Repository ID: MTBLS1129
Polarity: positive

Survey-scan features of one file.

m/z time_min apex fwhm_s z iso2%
770.513 8.10 7.2e3 3 - -
546.394 8.12 1.5e4 4 1 -
229.142 8.12 4.8e3 4 - -
339.287 8.13 9.0e3 3 - -
339.183 8.13 1.8e4 5 1 35
750.532 8.13 1.0e4 8 1 -
327.227 8.13 6.8e3 3 - -
741.543 8.14 3.3e4 4 1 20
184.073 8.14 2.3e4 54 - -
361.234 8.14 1.5e4 46 1 -
744.567 8.14 1.2e4 8 - -
301.076 8.14 1.1e4 10 1 -
568.372 8.14 8.9e3 3 1 -
511.283 8.14 7.4e3 9 - -
790.557 8.14 7.4e3 7 1 -
722.505 8.14 5.9e3 8 - -
721.469 8.14 5.5e3 3 - -
854.562 8.14 3.3e4 4 1 -
405.261 8.14 3.3e4 60 - -
876.568 8.14 2.9e4 7 1 18
742.546 8.14 2.3e4 4 1 -
856.576 8.14 2.3e4 4 1 20
666.480 8.14 2.1e4 4 1 16
792.562 8.14 2.0e4 4 - -
824.552 8.14 1.9e4 8 1 -
413.267 8.14 1.8e4 12 1 -
681.577 8.14 1.8e4 3 1 -
812.577 8.14 1.8e4 3 - -
749.511 8.14 1.8e4 4 - -
872.536 8.14 1.5e4 7 1 20
793.555 8.14 1.5e4 4 - -
820.521 8.14 1.2e4 7 1 63
780.831 8.14 1.2e4 3 - -
764.541 8.14 1.1e4 3 1 -
734.583 8.14 1.0e4 7 - -
378.209 8.14 8.8e3 5 1 -
729.578 8.14 8.6e3 3 - -
809.094 8.14 8.5e3 3 - -
814.568 8.14 8.4e3 4 1 45
382.205 8.14 8.2e3 5 - -
771.494 8.14 7.2e3 7 - -
848.538 8.14 7.2e3 7 1 -
713.443 8.14 6.6e3 14 - -
846.529 8.14 6.4e3 8 1 -
802.534 8.14 6.2e3 2 - -
784.426 8.14 5.9e3 2 - -
747.598 8.14 5.9e3 14 - -
217.107 8.14 5.9e3 6 - -
726.045 8.14 5.6e3 3 - -
733.579 8.14 5.6e3 7 - -
898.551 8.14 5.0e3 2 1 -
381.212 8.14 4.9e3 5 - -
625.391 8.15 2.4e4 9 1 -
745.478 8.15 1.2e4 4 - -
599.501 8.15 5.9e3 7 - -
437.195 8.15 5.7e3 7 1 -
701.558 8.15 1.4e4 14 1 -
651.565 8.15 1.4e4 3 1 -
247.241 8.15 9.4e3 4 1 -
283.261 8.15 7.0e3 3 - -
714.504 8.15 4.6e3 4 - -
719.626 8.18 8.3e3 3 1 17
612.433 8.18 6.6e3 3 1 -
136.021 8.19 6.0e3 169 - -
590.452 8.19 5.0e3 5 - -
365.302 8.19 5.0e3 3 - -
383.204 8.21 1.1e4 21 - -
310.309 8.21 3.0e4 3 1 -
473.300 8.23 1.4e4 3 - -
451.318 8.23 1.2e4 3 1 -
494.563 8.23 1.0e4 3 1 -
494.567 8.23 1.0e4 3 1 -
359.240 8.24 7.6e3 44 - -
734.566 8.24 8.8e3 19 - -
217.104 8.24 6.4e3 2 - -
354.285 8.25 7.4e3 25 1 -
744.566 8.25 7.4e3 6 - -
236.073 8.26 6.6e3 11 - -
220.026 8.26 4.7e3 8 - -
279.096 8.27 1.8e4 4 - -
217.107 8.28 6.8e3 2 - -
229.142 8.28 7.9e3 6 - -
425.214 8.29 8.5e3 40 1 -
336.326 8.29 1.4e4 3 1 -
229.139 8.29 8.2e3 3 - -
489.360 8.33 5.8e3 16 1 -
149.082 8.33 4.7e3 51 - -
428.335 8.34 4.7e3 26 - -
279.092 8.34 1.8e4 30 1 -
372.289 8.34 4.9e3 4 1 -
372.293 8.35 4.9e3 5 1 -
357.137 8.36 7.7e3 72 - -
341.304 8.37 1.9e4 3 1 -
312.093 8.37 5.4e3 2 - -
236.070 8.37 6.1e3 2 - -
766.566 8.40 5.6e3 21 - -
236.073 8.40 6.3e3 3 - -
685.434 8.41 7.1e3 11 - -
217.104 8.41 7.7e3 15 - -
663.452 8.43 1.4e4 12 - -
299.138 8.43 1.3e4 3 1 -
522.595 8.43 1.3e4 4 1 6
584.260 8.43 7.3e3 3 - -
585.267 8.43 5.5e3 3 1 -
229.142 8.46 8.8e3 3 - -
737.515 8.46 5.1e3 3 1 -
733.556 8.47 8.3e3 17 - -
688.534 8.48 1.5e4 4 1 10
693.491 8.49 8.5e3 4 1 10
649.463 8.50 1.4e4 4 1 -
644.510 8.50 1.9e4 4 1 -
261.130 8.50 7.5e3 36 - -
209.202 8.51 2.1e4 3 - -
284.297 8.51 1.9e4 1 1 -
316.933 8.51 7.6e3 3 - -
241.883 8.51 7.5e3 2 - -
166.104 8.51 6.7e3 82 - -
561.412 8.52 2.6e4 4 1 -
605.438 8.52 2.4e4 4 1 -
600.483 8.52 1.9e4 4 1 8
556.455 8.52 1.6e4 4 1 6
584.487 8.52 4.8e3 4 1 -
517.386 8.52 1.9e4 4 1 6
229.139 8.52 9.0e3 7 - -
512.430 8.52 6.1e3 4 1 -
473.361 8.53 6.7e3 4 1 -
354.283 8.55 5.1e3 3 - -
217.107 8.56 7.8e3 2 - -
149.023 8.59 1.2e4 5 - -
413.472 8.59 1.3e4 2 1 -
429.240 8.59 5.5e3 3 1 14
220.026 8.59 5.1e3 3 - -
118.123 8.61 5.7e3 2 - -
401.339 8.64 4.8e3 3 1 -
261.133 8.65 7.3e3 4 - -
220.023 8.65 6.1e3 17 - -
550.627 8.65 8.9e3 5 1 -
830.565 8.66 7.8e3 4 1 -
234.040 8.66 2.0e4 149 - -
459.302 8.67 7.3e3 3 1 8
118.065 8.67 5.5e3 6 - -
321.315 8.75 8.6e3 3 1 -
236.073 8.75 5.0e3 3 - -
229.139 8.76 6.3e3 2 - -
220.026 8.78 5.4e3 11 - -
312.328 8.83 9.2e3 4 1 -
217.104 8.83 6.4e3 21 - -
413.263 8.84 5.6e3 7 - -
560.500 8.88 5.3e3 7 - -
229.142 8.88 5.4e3 8 - -
229.139 8.89 6.0e3 8 - -
520.507 8.89 1.2e4 7 1 -
209.203 9.00 2.1e4 2 - -
332.335 9.00 1.8e4 1 - -
310.313 9.00 8.4e3 2 - -
280.098 9.00 7.1e3 1 - -
382.317 9.00 4.6e3 2 - -
229.139 9.01 5.7e3 16 - -
488.357 9.01 4.7e3 79 1 8
147.931 9.02 1.6e4 70 1 99
220.023 9.04 4.6e3 3 - -
532.378 9.04 4.8e3 4 - -
217.104 9.07 5.5e3 5 - -
220.023 9.20 4.7e3 12 - -
229.139 9.35 5.2e3 4 - -
166.103 9.36 5.3e3 7 - -
229.142 9.38 5.5e3 3 - -
220.023 9.43 4.7e3 3 - -
429.373 9.44 9.0e3 3 1 6
229.139 9.45 5.6e3 3 - -
429.368 9.45 8.6e3 3 1 6
279.096 9.45 7.2e3 3 - -
284.297 9.50 2.4e4 2 - -
209.203 9.50 2.2e4 3 - -
312.328 9.50 1.3e4 2 - -
141.000 9.50 1.0e4 2 - -
310.313 9.50 9.1e3 2 - -
393.213 9.50 8.3e3 2 - -
280.098 9.50 8.2e3 2 - -
167.994 9.50 6.2e3 2 - -
375.212 9.50 5.5e3 2 - -
382.314 9.50 4.7e3 2 - -
166.105 9.52 6.3e3 11 - -
279.092 9.52 9.0e3 40 - -
229.142 9.53 7.1e3 6 - -
553.388 9.55 2.5e4 4 1 9
554.389 9.55 7.5e3 3 1 7
531.407 9.55 1.3e4 3 - -
532.395 9.55 7.4e3 3 1 9
220.023 9.57 4.8e3 6 - -
576.409 9.59 5.2e3 70 - -
229.142 9.68 7.0e3 3 - -
217.104 9.70 8.9e3 40 - -
229.139 9.71 7.4e3 15 - -
229.142 9.74 7.3e3 2 - -
229.139 9.77 8.2e3 10 - -
220.023 9.78 4.8e3 3 - -
261.130 9.80 7.5e3 54 - -
229.142 9.80 7.4e3 3 - -
220.023 9.81 4.8e3 2 - -
